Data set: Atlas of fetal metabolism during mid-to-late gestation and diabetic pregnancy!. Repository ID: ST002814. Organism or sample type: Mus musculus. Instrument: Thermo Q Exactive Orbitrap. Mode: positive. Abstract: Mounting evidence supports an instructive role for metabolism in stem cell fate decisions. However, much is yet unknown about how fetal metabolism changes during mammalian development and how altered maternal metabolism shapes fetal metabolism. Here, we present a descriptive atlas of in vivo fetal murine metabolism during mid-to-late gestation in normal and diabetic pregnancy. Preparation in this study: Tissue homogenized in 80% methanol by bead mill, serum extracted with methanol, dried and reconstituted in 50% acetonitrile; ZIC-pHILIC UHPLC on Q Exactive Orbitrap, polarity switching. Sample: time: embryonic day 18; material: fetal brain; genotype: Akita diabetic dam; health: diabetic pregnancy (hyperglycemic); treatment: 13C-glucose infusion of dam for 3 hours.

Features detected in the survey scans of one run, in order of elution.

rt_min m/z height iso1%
11.48 161.1819 1.8e4 -
11.48 162.1255 1.5e4 -
11.48 406.1447 1.4e4 -
11.48 244.0331 1.1e4 -
11.48 205.0925 1.1e4 -
11.48 403.9978 1.0e4 -
11.48 354.0352 5.9e3 -
11.48 198.0072 5.2e3 -
11.48 187.1075 4.8e3 -
11.48 153.1273 4.5e3 -
11.54 598.0670 8.1e4 22
11.54 177.1021 6.4e4 13
11.54 160.0756 5.7e4 13
11.54 212.0161 3.5e4 -
11.54 603.0241 2.5e4 -
11.54 405.0091 1.5e4 -
11.54 161.0771 8.4e3 -
11.54 223.9861 6.4e3 -
11.54 212.0332 6.3e3 -
11.54 240.9977 5.8e3 -
11.54 116.1072 4.7e3 -
11.60 261.1205 2.6e4 -
11.60 499.0790 1.6e4 -
11.60 203.1502 1.2e4 -
11.60 221.0169 9.1e3 -
11.60 118.1202 9.1e3 -
11.60 140.0211 6.2e3 -
11.60 274.9935 6.0e3 -
11.65 523.9970 1.2e5 12
11.65 563.9763 3.2e4 26
11.65 562.9925 2.3e4 -
11.65 545.9790 2.0e4 -
11.65 586.9929 1.8e4 -
11.65 160.1079 1.7e4 -
11.65 242.9990 1.6e4 -
11.65 643.9422 9.0e3 -
11.65 195.9742 5.9e3 -
11.65 137.9802 5.4e3 -
11.65 142.0517 5.3e3 -
11.65 118.0821 5.0e3 -
11.72 203.0525 1.6e4 -
11.72 203.9556 1.6e4 -
11.72 581.0035 1.5e4 -
11.72 256.0586 1.4e4 -
11.72 197.0084 1.3e4 -
11.72 545.9635 1.3e4 -
11.72 180.0617 1.1e4 -
11.72 168.9459 1.1e4 -
11.72 202.0684 1.1e4 -
11.72 273.9595 8.4e3 -
11.72 561.9435 8.2e3 -
11.72 567.9475 7.7e3 -
11.72 290.0340 7.3e3 -
11.72 277.0944 7.0e3 -
11.72 136.9497 6.4e3 -
11.72 169.0858 5.4e3 -
11.78 122.0064 4.0e4 13
11.78 128.9536 3.8e4 -
11.78 137.9837 3.4e4 -
11.78 120.9724 2.9e4 -
11.78 186.9439 1.9e4 -
11.78 209.0688 1.8e4 -
11.78 162.9289 1.7e4 -
11.78 144.9273 1.7e4 -
11.78 202.9215 1.4e4 -
11.78 274.0565 1.3e4 -
11.78 585.9588 1.2e4 -
11.78 219.9829 8.6e3 -
11.78 222.9205 8.5e3 -
11.78 198.0008 7.2e3 -
11.78 312.9998 7.1e3 -
11.78 177.9935 6.8e3 -
11.78 225.0202 5.3e3 -
11.78 319.1604 4.4e3 -
11.83 193.0946 3.2e4 -
11.83 275.0905 2.2e4 -
11.83 197.0166 1.5e4 -
11.83 291.0681 1.3e4 -
11.83 165.0703 8.8e3 -
11.83 104.0594 7.5e3 -
11.83 250.9939 6.5e3 -
11.89 146.1651 1.1e5 -
11.89 257.1530 7.9e4 -
11.89 325.1598 6.9e4 -
11.89 254.1696 5.3e4 -
11.89 256.1757 3.3e4 -
11.89 84.0800 2.3e4 -
11.89 118.0726 8.8e3 -
11.95 212.0610 1.0e5 -
11.95 250.0505 9.6e4 12
11.95 209.0745 7.8e4 -
11.95 260.1714 3.8e4 -
11.95 266.0783 3.3e4 -
11.95 249.0668 3.0e4 -
11.95 231.0689 2.8e4 -
11.95 267.0585 2.4e4 -
11.95 462.2469 2.4e4 -
11.95 233.1494 2.3e4 -
11.95 255.1731 1.8e4 -
11.95 670.1018 1.6e4 -
11.95 363.0458 1.6e4 -
11.95 289.0406 1.6e4 -
11.95 347.1414 1.5e4 -
11.95 311.0348 1.3e4 -
11.95 211.0719 1.3e4 -
11.95 487.1076 8.6e3 -
11.95 186.1123 7.5e3 -
12.01 251.1347 9.3e4 16
12.01 210.1084 9.1e4 -
12.01 147.1359 7.5e4 -
12.01 212.1260 7.4e4 -
12.01 226.0859 6.8e4 -
12.01 123.5944 4.0e4 -
12.01 229.1542 3.7e4 -
12.01 289.0528 3.0e4 -
12.01 399.1436 2.9e4 -
12.01 353.1466 2.7e4 -
12.01 377.1609 1.9e4 -
12.01 204.1341 1.9e4 -
12.01 225.0520 1.7e4 -
12.01 692.0693 1.7e4 -
12.01 345.0481 1.5e4 -
12.01 399.1561 1.2e4 -
12.01 288.1313 1.1e4 -
12.01 215.1387 9.6e3 -
12.06 315.1870 1.7e5 21
12.06 185.0684 1.6e5 -
12.06 337.1815 1.3e5 14
12.06 212.1299 1.0e5 -
12.06 461.2921 8.9e4 -
12.06 255.0971 7.4e4 12
12.06 359.1634 7.3e4 -
12.06 267.1123 7.3e4 -
12.06 331.1643 7.1e4 -
12.06 337.1690 6.8e4 20
12.06 483.2737 5.4e4 -
12.06 267.0711 4.8e4 -
12.06 207.0505 3.4e4 -
12.06 435.1584 2.8e4 -
12.06 207.0917 2.6e4 -
12.06 499.2516 2.3e4 -
12.06 130.1023 2.2e4 -
12.06 247.1778 2.1e4 -
12.06 380.1813 2.0e4 -
12.06 413.1762 1.8e4 -
12.06 402.1636 1.8e4 -
12.06 429.1412 1.6e4 -
12.06 435.1452 1.5e4 -
12.06 285.0686 1.4e4 -
12.06 187.0665 1.2e4 -
12.06 118.0888 1.1e4 -
12.06 173.1091 1.0e4 -
12.06 278.2111 1.0e4 -
12.06 220.1327 6.5e3 -
12.11 84.0813 1.5e5 -
12.11 129.1022 1.1e5 -
12.11 413.1634 5.6e4 -
12.11 477.2694 5.3e4 -
12.11 340.1891 3.7e4 -
12.11 212.0523 3.3e4 -
12.11 559.2685 2.2e4 -
12.11 423.1820 2.1e4 -
12.11 112.0759 2.0e4 -
12.11 621.5683 1.7e4 -
12.11 74.0237 1.7e4 -
12.11 335.1860 1.5e4 -
12.11 244.1901 1.4e4 -
12.11 238.1796 1.2e4 -
12.11 162.1124 1.1e4 -
12.17 147.1384 9.6e4 -
12.17 147.1205 8.7e4 -
12.17 147.1253 7.8e4 -
12.17 212.1054 7.5e4 -
12.17 147.1027 6.4e4 -
12.17 174.1235 5.7e4 -
12.17 317.2177 3.7e4 -
12.17 652.2329 2.0e4 -
12.17 225.0898 1.6e4 -
12.17 89.1078 1.5e4 -
12.17 154.0862 9.7e3 -
12.17 115.0756 9.2e3 -
12.22 490.1645 1.6e5 23
12.22 212.0128 1.4e5 -
12.22 147.1009 8.2e4 -
12.22 512.1470 5.1e4 -
12.22 636.2550 3.5e4 -
12.22 212.0743 3.4e4 -
12.22 212.1114 2.0e4 -
12.22 326.2375 1.2e4 -
12.22 264.1588 9.2e3 -
12.27 811.2218 5.4e4 37
12.27 490.1500 5.0e4 37
12.27 322.2331 4.8e4 -
12.27 506.1279 3.9e4 -
12.27 492.1386 3.2e4 -
12.27 212.1160 2.7e4 -
12.27 546.1588 2.7e4 -
12.27 385.2439 2.4e4 -
12.27 290.2682 1.6e4 -
12.27 439.2102 1.3e4 -
12.27 262.0501 1.2e4 -
12.27 201.1120 1.1e4 -
12.27 235.1171 1.1e4 -
12.27 171.0535 1.0e4 -
12.27 118.0520 9.5e3 -
12.33 789.2506 1.9e5 46
12.33 194.0445 1.1e5 -
12.33 258.0604 7.6e4 -
12.33 212.0551 7.2e4 -
12.33 679.2688 4.4e4 -
12.33 212.1392 3.0e4 -
12.33 80.5183 2.8e4 -
12.33 257.1489 2.2e4 -
12.33 240.0498 2.1e4 -
12.33 129.0169 2.0e4 -
12.33 827.1974 1.9e4 -
12.33 111.0069 1.7e4 -
12.33 348.0720 1.5e4 -
12.33 84.0442 1.3e4 -
12.33 166.0495 1.3e4 -
12.33 422.0354 1.1e4 -
12.33 215.1636 8.7e3 -
12.38 492.1817 1.9e5 22
12.38 367.1340 1.6e5 17
12.38 276.0708 1.4e5 11
12.38 353.1183 1.2e5 13
12.38 986.1943 1.1e5 43
12.38 212.1750 1.1e5 7
12.38 256.1650 1.1e5 -
12.38 681.0990 1.1e5 23
12.38 322.0564 9.7e4 -
12.38 286.0552 9.4e4 -
12.38 322.2271 9.1e4 -
12.38 322.0604 8.7e4 -
12.38 322.0961 7.9e4 -
12.38 73.9025 7.5e4 -
12.38 213.0942 6.6e4 -
12.38 533.1638 6.0e4 -
12.38 687.1104 5.8e4 26
12.38 981.2410 5.6e4 -
12.38 397.1081 5.0e4 -
12.38 643.1451 4.6e4 -
12.38 322.0134 4.0e4 -
12.38 571.1200 4.0e4 -
12.38 130.0497 3.9e4 -
12.38 322.0508 3.2e4 -
12.38 876.2137 3.1e4 -
12.38 176.0918 2.5e4 -
12.38 382.2000 2.3e4 -
12.38 212.0781 2.2e4 -
12.38 320.2174 2.1e4 -
12.38 176.0339 1.9e4 -
12.38 342.2019 1.7e4 -
12.38 128.0706 1.5e4 -
12.38 415.2104 1.3e4 -
12.38 134.0811 1.3e4 -
12.38 73.9016 1.2e4 -
12.38 392.2868 9.5e3 -
12.38 218.1384 9.4e3 -
12.43 385.0720 1.3e5 25
12.43 276.1953 8.8e4 -
12.43 212.1040 5.1e4 -
12.43 710.0768 2.9e4 -
12.43 400.0532 1.4e4 -
12.43 512.1306 1.2e4 -
12.49 175.1421 1.2e5 11
12.49 496.1878 6.4e4 22
12.49 401.0495 6.3e4 22
12.49 423.0314 2.8e4 -
12.49 459.0482 1.7e4 -
12.49 442.0221 1.6e4 -
12.49 703.0767 1.6e4 -
12.49 83.0609 1.1e4 -
12.49 192.1672 9.7e3 -
12.49 242.1575 9.0e3 -
12.49 140.0211 8.0e3 -
12.54 175.1102 2.0e5 -
12.54 366.0399 1.2e5 13
12.54 212.1786 1.1e5 -
12.54 175.0965 7.0e4 -
12.54 212.1267 6.9e4 -
12.54 175.1076 6.8e4 -
12.54 175.1025 5.4e4 -
12.54 407.0539 4.9e4 24
12.54 70.0650 4.5e4 -
12.54 175.1054 4.1e4 -
12.54 175.0853 3.9e4 -
12.54 125.0379 2.2e4 -
12.54 382.0141 1.8e4 -
12.54 243.1368 1.7e4 -
12.54 212.0500 1.6e4 -
12.54 429.0360 1.5e4 -
12.54 464.0173 1.3e4 -
12.54 226.1072 1.1e4 -
12.54 188.1754 9.6e3 -
12.54 185.1168 8.3e3 -
12.54 180.1017 8.1e3 -
12.54 200.1833 7.7e3 -
12.59 158.0922 1.8e5 8
12.59 178.1287 5.7e4 -
12.59 518.1716 4.1e4 -
12.59 130.0975 3.1e4 -
12.59 388.0217 2.7e4 -
12.59 212.1360 2.1e4 -
12.59 464.0035 1.6e4 -
12.59 73.0634 1.2e4 -
12.59 198.1232 9.0e3 -
12.59 186.1120 8.9e3 -
12.65 175.1112 1.9e5 -
12.65 175.1125 1.8e5 -
12.65 175.1259 1.7e5 -
12.65 219.1083 5.4e4 -
12.65 349.2297 3.7e4 -
12.65 175.1379 3.6e4 -
12.65 165.0674 3.0e4 -
12.65 253.0958 2.1e4 -
12.65 709.7901 1.7e4 -
12.65 179.1319 1.5e4 -
12.65 128.1070 1.1e4 -
12.65 151.0864 6.5e3 -
12.71 175.0936 1.7e5 9
12.71 219.0825 7.9e4 -
12.71 254.0919 3.8e4 -
12.71 237.0807 3.5e4 -
12.71 371.2116 2.4e4 -
12.71 295.0771 2.3e4 -
12.71 213.0744 2.2e4 -
12.71 391.0519 1.5e4 -
12.71 157.1084 1.4e4 -
12.71 317.0591 1.3e4 -
12.71 235.0563 1.3e4 -
12.71 179.0903 1.2e4 -
12.71 259.0748 1.1e4 -
12.71 87.0788 1.0e4 -
12.71 235.0978 9.8e3 -
12.71 313.0745 9.1e3 -
12.71 308.2173 8.3e3 -
12.71 570.9973 7.9e3 -
12.71 317.0464 7.8e3 -
12.71 246.2424 6.9e3 -
12.71 206.1390 6.2e3 -
12.71 155.9816 6.1e3 -
12.77 175.1425 1.7e5 -
12.77 139.0178 1.5e5 -
12.77 175.1295 7.6e4 -
12.77 238.1144 6.9e4 13
12.77 82.0143 1.1e4 -
12.77 295.1184 9.5e3 -
12.77 243.0739 8.5e3 -
12.77 158.0962 8.3e3 -
12.77 166.0975 7.7e3 -
12.77 178.1223 6.5e3 -
12.77 249.1958 6.4e3 -
12.77 146.1176 5.7e3 -
12.82 175.1451 1.6e5 -
12.82 123.0404 1.4e5 12
12.82 201.9726 1.7e4 -
12.82 203.2230 7.0e3 -
12.82 206.1023 6.3e3 -
12.87 142.9480 4.6e4 -
12.87 180.0442 4.4e4 -
12.87 275.0904 2.6e4 -
12.87 212.0811 1.9e4 -
12.87 218.9839 1.8e4 -
12.87 218.1861 1.0e4 -
12.87 118.0525 9.1e3 -
12.87 147.1684 8.7e3 -
12.87 330.0724 7.8e3 -
12.87 332.0531 7.1e3 -
12.87 123.0072 7.0e3 -
12.87 188.0917 6.8e3 -
12.87 253.1796 6.5e3 -
12.87 135.0804 5.3e3 -
12.93 291.0680 1.7e4 -
12.93 354.0350 7.8e3 -
12.93 322.9096 7.5e3 -
12.93 205.0041 6.4e3 -
12.93 260.0101 6.1e3 -
12.93 244.0331 6.0e3 -
12.93 198.0074 6.0e3 -
12.93 180.9040 5.6e3 -
12.93 196.0393 5.5e3 -
12.93 354.2842 5.0e3 -
12.99 212.0644 4.1e4 -
12.99 189.1641 2.2e4 -
12.99 252.1628 2.1e4 -
12.99 221.0169 1.2e4 -
12.99 400.2224 1.1e4 -
12.99 313.9827 6.7e3 -
12.99 220.1325 5.7e3 -
12.99 213.1323 5.4e3 -
13.05 144.1130 2.2e4 -
13.05 189.1074 2.2e4 -
13.05 212.1114 1.1e4 -
13.05 240.9976 9.1e3 -
13.05 239.9320 8.5e3 -
13.05 252.1299 8.1e3 -
13.05 158.9218 7.2e3 -
13.05 179.0103 6.8e3 -
13.05 167.0468 5.5e3 -
